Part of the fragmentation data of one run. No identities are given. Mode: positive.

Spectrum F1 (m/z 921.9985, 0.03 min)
[(147.113 : 66)  (183.116 : 79)  (186.073 : 68)  (315.034 : 59)  (453.949 : 74)  (462.025 : 80)  (500.943 : 63)  (582.445 : 61)  (593.384 : 110)  (922.011 : 999)]

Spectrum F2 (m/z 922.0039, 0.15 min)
[(281.865 : 98)  (293.062 : 74)  (461.040 : 70)  (462.022 : 118)  (466.087 : 66)  (577.999 : 83)  (578.922 : 63)  (622.073 : 67)  (825.043 : 67)  (922.010 : 999)]

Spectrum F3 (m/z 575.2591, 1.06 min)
[(198.110 : 91)  (216.123 : 999)  (232.118 : 222)  (234.132 : 597)  (235.142 : 59)  (378.178 : 128)  (396.184 : 137)  (539.240 : 126)  (557.258 : 107)  (575.267 : 369)]

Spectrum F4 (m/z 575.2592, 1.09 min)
[(198.112 : 69)  (216.122 : 999)  (217.127 : 107)  (232.119 : 200)  (234.133 : 538)  (235.135 : 77)  (378.172 : 98)  (396.185 : 171)  (557.254 : 83)  (575.263 : 314)]

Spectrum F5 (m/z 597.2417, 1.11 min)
[(122.924 : 86)  (242.923 : 166)  (258.897 : 137)  (313.133 : 81)  (315.151 : 206)  (357.165 : 86)  (433.176 : 80)  (435.193 : 200)  (477.204 : 295)  (597.247 : 999)]

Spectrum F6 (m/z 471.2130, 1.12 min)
[(180.893 : 373)  (196.869 : 322)  (225.124 : 192)  (273.145 : 160)  (288.107 : 228)  (417.187 : 228)  (435.198 : 999)  (436.203 : 363)  (453.203 : 362)  (471.220 : 161)]

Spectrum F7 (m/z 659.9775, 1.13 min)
[(122.929 : 252)  (124.922 : 220)  (174.938 : 200)  (180.891 : 337)  (190.914 : 288)  (226.950 : 416)  (242.925 : 999)  (258.896 : 429)  (316.868 : 226)  (378.895 : 229)]

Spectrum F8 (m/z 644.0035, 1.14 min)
[(106.948 : 97)  (122.925 : 253)  (206.886 : 102)  (207.050 : 215)  (226.952 : 421)  (242.926 : 366)  (244.921 : 126)  (258.901 : 197)  (260.905 : 115)  (644.012 : 999)]

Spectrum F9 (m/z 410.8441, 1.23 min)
[(122.925 : 860)  (124.922 : 93)  (190.913 : 126)  (198.112 : 225)  (216.122 : 999)  (217.132 : 65)  (232.120 : 53)  (234.133 : 319)  (377.195 : 61)  (395.204 : 80)]

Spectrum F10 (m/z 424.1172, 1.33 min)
[(122.923 : 134)  (191.075 : 65)  (212.127 : 37)  (216.121 : 41)  (230.137 : 98)  (246.136 : 47)  (260.052 : 33)  (262.070 : 64)  (391.215 : 37)  (424.120 : 999)]

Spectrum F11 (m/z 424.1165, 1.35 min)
[(98.094 : 65)  (191.075 : 86)  (212.127 : 80)  (230.142 : 115)  (248.147 : 94)  (304.076 : 77)  (315.096 : 64)  (340.153 : 59)  (391.205 : 70)  (424.119 : 999)]

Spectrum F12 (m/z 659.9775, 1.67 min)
[(189.087 : 333)  (212.127 : 309)  (479.036 : 166)  (605.234 : 999)  (606.235 : 271)  (623.244 : 691)  (624.248 : 210)  (640.262 : 200)  (641.259 : 751)  (642.260 : 305)]

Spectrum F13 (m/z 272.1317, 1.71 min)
[(110.059 : 93)  (125.068 : 321)  (152.080 : 123)  (153.065 : 999)  (185.093 : 106)  (195.076 : 946)  (196.080 : 106)  (213.086 : 690)  (214.090 : 206)  (272.132 : 262)]

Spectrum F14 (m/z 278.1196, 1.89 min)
[(128.070 : 342)  (142.086 : 158)  (196.099 : 191)  (214.110 : 849)  (215.112 : 281)  (232.121 : 627)  (242.102 : 939)  (243.112 : 186)  (260.113 : 999)  (261.111 : 180)]

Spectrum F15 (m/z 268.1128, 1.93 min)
[(110.069 : 266)  (156.075 : 380)  (165.105 : 207)  (183.111 : 273)  (184.059 : 102)  (210.121 : 607)  (211.108 : 999)  (228.130 : 200)  (236.103 : 118)  (253.123 : 98)]

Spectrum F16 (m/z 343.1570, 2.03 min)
[(102.055 : 97)  (126.054 : 101)  (127.085 : 999)  (152.056 : 141)  (155.081 : 298)  (189.086 : 766)  (197.102 : 102)  (211.102 : 93)  (286.137 : 268)  (290.151 : 115)]

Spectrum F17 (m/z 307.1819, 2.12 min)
[(126.091 : 194)  (128.108 : 103)  (164.107 : 108)  (176.107 : 266)  (198.114 : 155)  (223.144 : 999)  (224.150 : 154)  (225.124 : 207)  (243.133 : 97)  (253.153 : 121)]

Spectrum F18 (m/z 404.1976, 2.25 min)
[(112.049 : 323)  (187.107 : 259)  (195.112 : 560)  (205.098 : 532)  (223.107 : 617)  (225.121 : 473)  (235.108 : 266)  (253.118 : 378)  (320.159 : 999)  (322.139 : 833)]

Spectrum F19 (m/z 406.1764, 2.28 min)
[(112.048 : 518)  (141.065 : 258)  (187.106 : 561)  (195.111 : 483)  (205.098 : 999)  (223.109 : 349)  (225.125 : 646)  (253.115 : 340)  (320.162 : 761)  (322.135 : 988)]

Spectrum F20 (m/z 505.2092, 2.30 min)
[(112.051 : 487)  (189.085 : 201)  (205.098 : 999)  (206.100 : 176)  (233.094 : 410)  (235.107 : 432)  (253.118 : 888)  (263.099 : 146)  (286.139 : 277)  (421.172 : 596)]

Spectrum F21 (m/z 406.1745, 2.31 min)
[(112.050 : 618)  (187.105 : 914)  (195.112 : 512)  (205.095 : 959)  (223.110 : 374)  (225.122 : 689)  (235.108 : 324)  (253.115 : 312)  (320.161 : 598)  (322.137 : 999)]

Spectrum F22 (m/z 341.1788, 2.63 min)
[(96.043 : 93)  (126.054 : 115)  (130.054 : 161)  (147.078 : 519)  (148.074 : 123)  (186.077 : 91)  (195.075 : 210)  (227.106 : 118)  (244.129 : 999)  (341.180 : 229)]

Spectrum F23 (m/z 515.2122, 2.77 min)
[(155.045 : 999)  (171.077 : 542)  (197.091 : 535)  (205.085 : 825)  (255.132 : 716)  (269.071 : 974)  (294.121 : 517)  (304.159 : 609)  (311.146 : 910)  (386.180 : 822)]

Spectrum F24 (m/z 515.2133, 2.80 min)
[(112.086 : 495)  (148.056 : 490)  (155.047 : 999)  (172.069 : 557)  (205.080 : 884)  (289.104 : 512)  (294.119 : 901)  (311.147 : 624)  (317.093 : 677)  (351.136 : 868)]

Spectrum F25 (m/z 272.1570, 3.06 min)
[(141.064 : 91)  (165.104 : 96)  (169.132 : 170)  (175.107 : 47)  (183.114 : 137)  (197.122 : 44)  (210.119 : 97)  (211.108 : 999)  (212.110 : 111)  (270.159 : 130)]

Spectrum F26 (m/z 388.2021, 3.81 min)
[(125.068 : 358)  (178.101 : 121)  (179.117 : 999)  (205.103 : 139)  (207.112 : 663)  (209.128 : 482)  (304.167 : 820)  (305.172 : 250)  (316.170 : 132)  (334.171 : 115)]

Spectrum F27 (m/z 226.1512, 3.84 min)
[(125.070 : 726)  (136.111 : 93)  (154.074 : 406)  (156.079 : 70)  (181.131 : 155)  (202.967 : 111)  (209.128 : 999)  (210.131 : 215)  (211.128 : 56)  (226.151 : 78)]

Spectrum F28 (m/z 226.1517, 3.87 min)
[(125.070 : 616)  (126.073 : 78)  (132.939 : 89)  (137.070 : 62)  (153.065 : 141)  (154.073 : 336)  (181.132 : 158)  (209.129 : 999)  (210.132 : 84)  (226.152 : 102)]

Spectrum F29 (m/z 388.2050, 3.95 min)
[(125.071 : 210)  (179.118 : 858)  (181.128 : 100)  (207.113 : 341)  (209.129 : 497)  (226.156 : 102)  (304.165 : 999)  (316.164 : 114)  (334.176 : 140)  (352.185 : 95)]

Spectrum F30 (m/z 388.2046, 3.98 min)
[(125.071 : 100)  (179.118 : 999)  (180.119 : 91)  (207.112 : 495)  (208.116 : 80)  (209.128 : 497)  (304.166 : 941)  (305.168 : 142)  (316.166 : 74)  (334.180 : 109)]

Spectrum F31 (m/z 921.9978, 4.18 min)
[(196.954 : 160)  (332.885 : 266)  (350.898 : 999)  (430.860 : 865)  (433.207 : 187)  (448.878 : 191)  (528.834 : 252)  (671.700 : 144)  (710.177 : 184)  (759.011 : 141)]

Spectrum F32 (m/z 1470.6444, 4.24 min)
[(98.985 : 99)  (196.961 : 999)  (294.938 : 782)  (392.914 : 784)  (490.892 : 756)  (588.866 : 541)  (686.844 : 335)  (784.841 : 119)  (882.803 : 133)  (980.763 : 73)]

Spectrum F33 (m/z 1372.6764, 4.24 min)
[(98.985 : 64)  (196.959 : 809)  (294.936 : 974)  (392.915 : 999)  (490.892 : 711)  (588.869 : 488)  (588.922 : 93)  (686.854 : 189)  (784.817 : 197)  (882.800 : 86)]

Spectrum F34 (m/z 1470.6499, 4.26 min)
[(196.960 : 999)  (294.938 : 749)  (392.914 : 790)  (490.891 : 603)  (492.895 : 50)  (588.868 : 663)  (686.841 : 276)  (784.822 : 182)  (882.793 : 167)  (980.758 : 70)]

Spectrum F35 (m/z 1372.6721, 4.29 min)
[(98.984 : 66)  (196.960 : 795)  (294.937 : 855)  (343.061 : 34)  (392.917 : 999)  (490.888 : 635)  (588.870 : 412)  (686.848 : 203)  (784.820 : 146)  (882.787 : 42)]

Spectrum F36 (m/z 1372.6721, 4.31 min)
[(98.985 : 120)  (196.960 : 690)  (294.938 : 999)  (392.915 : 978)  (394.916 : 75)  (490.890 : 694)  (588.867 : 354)  (686.851 : 348)  (784.831 : 144)  (882.788 : 44)]

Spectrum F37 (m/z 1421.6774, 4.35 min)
[(98.984 : 164)  (196.961 : 999)  (294.938 : 842)  (343.053 : 101)  (392.916 : 699)  (490.889 : 507)  (588.869 : 327)  (686.848 : 394)  (784.818 : 183)  (882.805 : 171)]

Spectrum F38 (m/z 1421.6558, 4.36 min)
[(196.963 : 999)  (294.938 : 657)  (392.915 : 842)  (441.027 : 107)  (490.891 : 546)  (588.871 : 504)  (636.996 : 79)  (686.856 : 382)  (784.833 : 147)  (882.793 : 192)]

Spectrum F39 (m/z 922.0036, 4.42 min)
[(192.070 : 137)  (234.914 : 268)  (332.879 : 150)  (350.898 : 821)  (382.675 : 128)  (385.214 : 163)  (430.192 : 173)  (430.869 : 999)  (431.867 : 134)  (448.863 : 139)]

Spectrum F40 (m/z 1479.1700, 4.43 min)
[(98.982 : 245)  (196.963 : 854)  (294.937 : 999)  (392.912 : 749)  (490.897 : 270)  (588.861 : 426)  (686.840 : 220)  (708.823 : 147)  (801.851 : 163)  (899.826 : 203)]

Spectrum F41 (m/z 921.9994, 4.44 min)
[(196.962 : 199)  (240.917 : 265)  (332.880 : 270)  (350.895 : 999)  (416.857 : 221)  (430.866 : 880)  (484.653 : 151)  (528.829 : 333)  (627.729 : 158)  (677.971 : 155)]

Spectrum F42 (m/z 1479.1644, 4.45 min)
[(196.960 : 999)  (294.936 : 695)  (392.914 : 538)  (490.892 : 355)  (507.926 : 129)  (588.862 : 135)  (605.893 : 213)  (686.840 : 190)  (801.845 : 108)  (899.845 : 106)]

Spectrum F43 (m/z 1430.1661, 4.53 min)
[(98.981 : 171)  (196.961 : 999)  (294.940 : 678)  (392.913 : 439)  (588.872 : 296)  (610.860 : 190)  (686.842 : 303)  (703.878 : 151)  (708.822 : 148)  (801.854 : 157)]

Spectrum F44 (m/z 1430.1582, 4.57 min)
[(196.960 : 999)  (294.938 : 586)  (392.911 : 282)  (490.887 : 167)  (512.868 : 125)  (588.869 : 218)  (686.859 : 132)  (703.872 : 103)  (882.808 : 84)  (1089.856 : 85)]

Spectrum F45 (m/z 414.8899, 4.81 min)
[(120.966 : 999)  (135.089 : 35)  (138.975 : 95)  (149.058 : 54)  (209.138 : 44)  (218.944 : 206)  (226.121 : 55)  (254.954 : 51)  (318.896 : 156)  (336.907 : 103)]

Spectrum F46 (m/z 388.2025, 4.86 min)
[(136.061 : 150)  (179.117 : 999)  (183.028 : 149)  (207.112 : 510)  (209.127 : 644)  (238.154 : 445)  (304.167 : 506)  (334.173 : 123)  (352.194 : 136)  (370.201 : 161)]

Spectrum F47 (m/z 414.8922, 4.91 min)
[(120.966 : 999)  (169.095 : 112)  (171.076 : 101)  (218.942 : 183)  (244.124 : 137)  (256.945 : 151)  (268.129 : 89)  (300.883 : 85)  (318.896 : 97)  (336.906 : 298)]

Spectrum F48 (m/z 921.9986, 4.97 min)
[(218.943 : 75)  (240.915 : 81)  (430.863 : 224)  (433.157 : 74)  (434.695 : 77)  (445.825 : 113)  (532.666 : 89)  (747.666 : 81)  (789.993 : 120)  (922.006 : 999)]

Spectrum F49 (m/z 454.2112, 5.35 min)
[(136.075 : 154)  (189.086 : 134)  (245.127 : 675)  (246.125 : 168)  (247.141 : 218)  (273.117 : 517)  (275.140 : 332)  (370.178 : 999)  (400.193 : 187)  (418.199 : 130)]

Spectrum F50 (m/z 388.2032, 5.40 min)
[(95.053 : 111)  (112.048 : 175)  (179.117 : 999)  (181.132 : 109)  (191.011 : 154)  (207.115 : 574)  (209.127 : 602)  (304.164 : 695)  (334.176 : 161)  (352.190 : 115)]

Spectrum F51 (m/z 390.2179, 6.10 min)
[(179.117 : 259)  (181.132 : 487)  (182.136 : 195)  (207.111 : 380)  (209.127 : 763)  (238.157 : 999)  (304.166 : 368)  (306.188 : 254)  (334.185 : 239)  (336.194 : 169)]

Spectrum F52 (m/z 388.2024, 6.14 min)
[(112.052 : 379)  (179.114 : 357)  (181.135 : 288)  (207.113 : 183)  (209.128 : 626)  (211.138 : 162)  (238.154 : 999)  (304.168 : 397)  (306.183 : 271)  (336.189 : 141)]

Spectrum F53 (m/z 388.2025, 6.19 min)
[(112.049 : 248)  (162.064 : 213)  (179.119 : 335)  (181.134 : 373)  (209.127 : 853)  (211.146 : 240)  (238.155 : 999)  (239.154 : 206)  (304.159 : 285)  (306.185 : 251)]

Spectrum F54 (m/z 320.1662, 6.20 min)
[(98.060 : 128)  (107.050 : 123)  (136.079 : 115)  (136.098 : 89)  (155.079 : 225)  (233.131 : 310)  (234.132 : 208)  (261.123 : 999)  (262.126 : 132)  (303.143 : 177)]

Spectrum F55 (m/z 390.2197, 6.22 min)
[(136.062 : 281)  (179.118 : 470)  (181.130 : 268)  (209.130 : 839)  (211.145 : 266)  (238.153 : 999)  (239.151 : 204)  (268.113 : 179)  (304.168 : 254)  (306.177 : 604)]

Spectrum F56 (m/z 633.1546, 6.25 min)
[(136.062 : 767)  (137.069 : 55)  (268.102 : 999)  (269.108 : 155)  (391.243 : 41)  (430.529 : 35)  (458.183 : 38)  (529.956 : 41)  (570.001 : 34)  (614.167 : 38)]

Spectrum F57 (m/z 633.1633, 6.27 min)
[(136.061 : 653)  (137.063 : 105)  (138.055 : 23)  (241.115 : 24)  (268.104 : 999)  (269.108 : 111)  (487.973 : 27)  (498.407 : 25)  (543.995 : 37)  (617.276 : 21)]

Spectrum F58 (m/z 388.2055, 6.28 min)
[(112.050 : 173)  (136.062 : 300)  (179.117 : 310)  (181.133 : 342)  (207.110 : 371)  (209.127 : 747)  (238.154 : 999)  (268.105 : 248)  (304.161 : 443)  (306.177 : 335)]

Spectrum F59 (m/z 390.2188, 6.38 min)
[(179.117 : 223)  (181.133 : 567)  (207.114 : 173)  (209.126 : 595)  (211.140 : 277)  (238.153 : 999)  (239.158 : 149)  (305.169 : 175)  (306.178 : 692)  (354.202 : 152)]

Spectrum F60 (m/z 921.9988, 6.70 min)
[(155.082 : 93)  (353.086 : 64)  (382.834 : 117)  (559.784 : 68)  (560.116 : 73)  (670.087 : 71)  (688.793 : 70)  (790.003 : 73)  (800.958 : 95)  (922.004 : 999)]

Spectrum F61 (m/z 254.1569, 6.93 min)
[(125.072 : 116)  (136.079 : 78)  (155.080 : 122)  (167.117 : 215)  (167.178 : 70)  (182.994 : 61)  (195.111 : 999)  (196.117 : 145)  (205.103 : 74)  (254.159 : 282)]

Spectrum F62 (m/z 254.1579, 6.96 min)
[(97.075 : 26)  (98.056 : 30)  (125.070 : 113)  (154.075 : 42)  (167.118 : 199)  (168.126 : 50)  (194.129 : 43)  (195.113 : 999)  (196.114 : 177)  (254.160 : 130)]

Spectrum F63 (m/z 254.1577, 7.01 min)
[(98.059 : 38)  (125.072 : 133)  (150.090 : 19)  (167.115 : 207)  (168.120 : 50)  (194.126 : 48)  (195.112 : 999)  (196.115 : 122)  (197.113 : 23)  (254.159 : 108)]

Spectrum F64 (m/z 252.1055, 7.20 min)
[(98.056 : 38)  (117.056 : 32)  (119.035 : 54)  (122.096 : 29)  (125.071 : 131)  (136.061 : 999)  (137.065 : 75)  (167.117 : 286)  (194.131 : 44)  (195.113 : 804)]

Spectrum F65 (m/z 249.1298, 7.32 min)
[(111.056 : 68)  (117.938 : 59)  (133.097 : 64)  (136.062 : 999)  (140.103 : 100)  (160.092 : 62)  (174.100 : 124)  (208.968 : 60)  (219.127 : 62)  (220.877 : 64)]

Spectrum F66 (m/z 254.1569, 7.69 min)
[(98.060 : 149)  (125.072 : 162)  (136.059 : 311)  (167.116 : 129)  (168.118 : 79)  (169.134 : 92)  (195.112 : 999)  (196.116 : 112)  (197.126 : 332)  (254.159 : 191)]

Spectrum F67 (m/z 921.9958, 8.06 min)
[(167.071 : 971)  (424.150 : 628)  (444.886 : 643)  (500.685 : 733)  (530.109 : 628)  (591.955 : 657)  (604.279 : 628)  (663.645 : 999)  (760.862 : 691)  (808.367 : 650)]

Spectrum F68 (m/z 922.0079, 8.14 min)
[(383.335 : 74)  (463.943 : 67)  (482.974 : 84)  (486.209 : 76)  (534.970 : 81)  (571.775 : 73)  (593.776 : 73)  (732.306 : 73)  (828.034 : 65)  (922.010 : 999)]

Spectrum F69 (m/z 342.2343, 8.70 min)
[(153.136 : 261)  (167.153 : 110)  (178.070 : 132)  (181.130 : 127)  (183.148 : 999)  (184.153 : 141)  (211.141 : 145)  (229.155 : 446)  (243.171 : 92)  (245.182 : 131)]

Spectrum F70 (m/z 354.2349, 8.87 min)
[(98.096 : 476)  (110.072 : 127)  (137.074 : 159)  (144.102 : 311)  (166.086 : 160)  (167.154 : 999)  (168.158 : 213)  (195.148 : 372)  (223.140 : 313)  (338.133 : 130)]

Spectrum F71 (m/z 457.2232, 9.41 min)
[(120.081 : 319)  (127.085 : 145)  (130.066 : 663)  (166.086 : 189)  (181.097 : 249)  (197.089 : 999)  (197.129 : 355)  (211.111 : 236)  (245.127 : 548)  (284.142 : 296)]

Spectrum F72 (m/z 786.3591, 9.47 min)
[(213.086 : 344)  (229.154 : 999)  (230.157 : 100)  (238.116 : 62)  (247.103 : 58)  (284.126 : 228)  (487.177 : 167)  (488.186 : 97)  (512.274 : 153)  (558.217 : 88)]

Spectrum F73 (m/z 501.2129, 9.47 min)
[(102.054 : 415)  (130.050 : 360)  (169.095 : 296)  (197.128 : 999)  (209.092 : 188)  (225.125 : 212)  (241.081 : 568)  (245.093 : 198)  (259.095 : 367)  (296.158 : 184)]

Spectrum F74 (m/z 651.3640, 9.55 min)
[(136.059 : 172)  (152.056 : 206)  (183.148 : 346)  (233.155 : 171)  (280.202 : 476)  (308.194 : 170)  (322.172 : 313)  (330.202 : 438)  (427.256 : 999)  (428.257 : 601)]

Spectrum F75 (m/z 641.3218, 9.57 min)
[(120.081 : 313)  (183.149 : 999)  (211.142 : 239)  (229.154 : 268)  (245.127 : 197)  (286.175 : 678)  (330.216 : 284)  (425.214 : 286)  (453.214 : 237)  (538.300 : 235)]

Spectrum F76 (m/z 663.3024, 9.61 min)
[(136.074 : 75)  (189.129 : 44)  (224.077 : 81)  (244.130 : 54)  (493.219 : 48)  (530.264 : 42)  (560.295 : 97)  (606.295 : 80)  (622.028 : 67)  (663.308 : 999)]

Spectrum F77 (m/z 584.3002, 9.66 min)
[(120.080 : 122)  (183.150 : 158)  (206.097 : 105)  (211.142 : 95)  (217.134 : 149)  (229.154 : 999)  (230.158 : 172)  (356.164 : 135)  (376.226 : 153)  (558.011 : 108)]

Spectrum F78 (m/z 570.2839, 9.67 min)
[(136.061 : 984)  (167.115 : 100)  (183.115 : 118)  (195.111 : 104)  (211.108 : 104)  (230.115 : 214)  (263.139 : 999)  (308.162 : 115)  (360.190 : 850)  (361.191 : 170)]

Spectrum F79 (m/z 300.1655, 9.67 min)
[(130.064 : 999)  (131.073 : 175)  (132.061 : 72)  (134.066 : 69)  (136.062 : 86)  (159.092 : 155)  (169.059 : 64)  (170.060 : 82)  (187.088 : 89)  (197.066 : 62)]

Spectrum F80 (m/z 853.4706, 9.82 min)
[(183.148 : 999)  (266.112 : 443)  (324.226 : 239)  (385.186 : 432)  (413.182 : 808)  (441.299 : 260)  (510.231 : 305)  (595.319 : 334)  (623.321 : 640)  (624.320 : 284)]

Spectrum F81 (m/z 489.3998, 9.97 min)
[(102.054 : 127)  (127.085 : 89)  (197.060 : 144)  (245.090 : 89)  (410.187 : 136)  (444.351 : 999)  (445.341 : 355)  (446.345 : 135)  (451.015 : 87)  (489.403 : 496)]

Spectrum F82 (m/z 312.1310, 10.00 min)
[(144.081 : 176)  (146.061 : 213)  (156.078 : 206)  (222.086 : 193)  (266.131 : 186)  (267.108 : 186)  (277.073 : 136)  (295.109 : 999)  (296.110 : 297)  (312.131 : 226)]

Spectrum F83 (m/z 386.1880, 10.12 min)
[(120.080 : 101)  (146.026 : 136)  (154.158 : 687)  (182.116 : 134)  (190.049 : 96)  (214.179 : 999)  (215.184 : 131)  (234.081 : 83)  (269.219 : 86)  (348.068 : 110)]

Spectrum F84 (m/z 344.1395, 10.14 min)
[(96.103 : 36)  (99.046 : 43)  (141.101 : 146)  (149.092 : 40)  (191.120 : 38)  (211.108 : 143)  (233.113 : 38)  (240.233 : 999)  (241.235 : 165)  (264.046 : 37)]

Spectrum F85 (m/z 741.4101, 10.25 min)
[(227.116 : 126)  (245.089 : 136)  (255.112 : 715)  (256.119 : 104)  (283.106 : 648)  (284.112 : 158)  (380.163 : 999)  (381.167 : 204)  (493.244 : 323)  (494.256 : 104)]

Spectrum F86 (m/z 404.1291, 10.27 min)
[(98.109 : 98)  (123.132 : 96)  (131.069 : 98)  (136.062 : 999)  (142.083 : 90)  (161.068 : 87)  (171.011 : 103)  (213.007 : 89)  (230.085 : 89)  (283.267 : 145)]

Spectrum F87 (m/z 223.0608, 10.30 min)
[(118.999 : 138)  (121.066 : 219)  (169.035 : 169)  (191.000 : 781)  (192.997 : 180)  (207.035 : 662)  (208.031 : 397)  (209.011 : 999)  (210.009 : 276)  (214.990 : 141)]

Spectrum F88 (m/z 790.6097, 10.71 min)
[(95.083 : 79)  (137.132 : 79)  (150.055 : 999)  (151.058 : 96)  (163.149 : 99)  (177.160 : 85)  (190.085 : 100)  (342.241 : 85)  (682.560 : 347)  (683.553 : 177)]

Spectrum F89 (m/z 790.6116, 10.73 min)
[(95.086 : 101)  (135.118 : 107)  (137.130 : 180)  (150.054 : 999)  (258.154 : 116)  (354.246 : 146)  (410.304 : 153)  (422.314 : 121)  (682.550 : 443)  (683.561 : 280)]

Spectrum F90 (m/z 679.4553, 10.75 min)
[(139.127 : 999)  (151.044 : 878)  (165.086 : 851)  (168.072 : 771)  (269.146 : 938)  (271.155 : 838)  (351.219 : 878)  (367.219 : 872)  (390.113 : 798)  (677.436 : 865)]

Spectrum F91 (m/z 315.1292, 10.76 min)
[(130.064 : 167)  (132.042 : 152)  (132.079 : 171)  (146.058 : 290)  (158.061 : 999)  (160.075 : 492)  (170.082 : 225)  (225.040 : 155)  (255.114 : 170)  (297.115 : 164)]

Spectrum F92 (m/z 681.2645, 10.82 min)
[(173.078 : 59)  (271.247 : 54)  (315.129 : 62)  (365.225 : 57)  (591.281 : 163)  (592.281 : 80)  (635.259 : 85)  (679.255 : 54)  (679.457 : 262)  (681.274 : 999)]

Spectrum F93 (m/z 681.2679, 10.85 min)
[(115.958 : 54)  (128.065 : 58)  (386.132 : 54)  (511.742 : 56)  (591.268 : 78)  (592.285 : 127)  (622.034 : 98)  (635.270 : 57)  (679.460 : 72)  (681.271 : 999)]

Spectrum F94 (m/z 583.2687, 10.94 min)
[(109.027 : 787)  (122.033 : 868)  (209.084 : 861)  (217.127 : 751)  (219.099 : 744)  (236.108 : 824)  (257.085 : 999)  (423.197 : 715)  (558.021 : 977)  (581.235 : 890)]

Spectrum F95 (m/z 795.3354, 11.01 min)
[(139.112 : 63)  (296.080 : 59)  (325.156 : 53)  (388.124 : 56)  (437.191 : 52)  (659.347 : 53)  (705.345 : 64)  (706.344 : 54)  (749.366 : 67)  (795.340 : 999)]

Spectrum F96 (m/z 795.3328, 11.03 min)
[(115.070 : 77)  (164.921 : 47)  (324.189 : 49)  (327.323 : 49)  (332.150 : 65)  (475.473 : 47)  (503.163 : 44)  (551.172 : 46)  (705.323 : 63)  (795.343 : 999)]

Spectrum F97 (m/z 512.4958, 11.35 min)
[(136.079 : 95)  (226.121 : 127)  (228.231 : 140)  (255.230 : 104)  (256.262 : 839)  (257.267 : 186)  (274.280 : 102)  (283.261 : 999)  (284.263 : 287)  (287.920 : 100)]

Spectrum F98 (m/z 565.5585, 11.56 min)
[(281.289 : 103)  (282.279 : 999)  (283.278 : 137)  (284.292 : 99)  (299.310 : 179)  (309.328 : 139)  (310.310 : 581)  (311.311 : 133)  (327.331 : 190)  (562.309 : 62)]

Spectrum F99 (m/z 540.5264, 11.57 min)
[(256.262 : 830)  (257.263 : 222)  (274.280 : 92)  (281.292 : 118)  (282.279 : 999)  (283.264 : 447)  (284.291 : 796)  (299.304 : 94)  (311.290 : 637)  (461.262 : 146)]

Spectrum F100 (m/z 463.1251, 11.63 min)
[(207.033 : 147)  (223.061 : 529)  (225.043 : 829)  (226.041 : 125)  (227.020 : 119)  (281.052 : 166)  (285.012 : 137)  (299.061 : 999)  (300.062 : 239)  (301.063 : 174)]

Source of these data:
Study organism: Colostethus panamansis
MS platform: maXis
Medium: R2A broth
Setting: ventral skin
Extract: ethyl acetate
Dataset: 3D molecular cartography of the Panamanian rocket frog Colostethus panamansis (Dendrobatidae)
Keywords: Colostethus panamansis, 3D molecular cartography, skin-associated bacteria
